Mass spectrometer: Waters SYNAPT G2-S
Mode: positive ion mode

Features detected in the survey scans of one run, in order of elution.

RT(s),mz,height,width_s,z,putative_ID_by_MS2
34,129.015,1.3e4,28,-,
42,144.103,4.1e6,13,1,
42,138.056,2.8e5,20,-,
42,114.067,1.7e5,20,-,
42,166.085,8.1e4,17,-,
42,160.098,6.4e4,20,-,
42,182.058,5.4e4,17,-,
42,309.179,7.2e3,28,-,
42,137.072,3.4e3,20,-,
42,110.072,2.7e3,24,-,
46,156.078,6.3e3,17,-,
46,212.104,5.0e3,12,-,
46,349.111,3.9e3,12,-,
46,187.058,2.2e3,12,-,
51,152.033,8.7e3,13,-,
51,153.067,6.1e3,17,-,
51,130.051,5.3e3,20,-,
51,144.066,4.1e3,20,-,
51,158.118,2.8e3,20,-,
51,142.939,2.3e3,13,-,
54,215.017,9.9e4,17,1,
54,236.999,1.7e4,17,1,
54,181.073,8.6e3,12,-,
54,393.983,7.3e3,12,-,
54,137.047,6.8e3,20,-,
54,267.059,6.5e3,17,-,
54,423.008,5.6e3,12,-,
54,252.973,4.8e3,17,-,
54,230.990,4.8e3,12,-,
54,127.040,4.6e3,15,-,
54,132.988,3.4e3,20,-,
54,142.087,3.3e3,20,-,
54,415.965,3.2e3,15,-,
54,437.972,2.5e3,12,-,
54,353.085,2.2e3,15,-,
59,166.073,3.6e4,15,-,C6H8N5O+
59,201.957,8.6e3,20,-,
59,325.054,6.7e3,20,1,
59,153.041,3.3e3,15,-,
59,149.046,2.6e3,15,-,
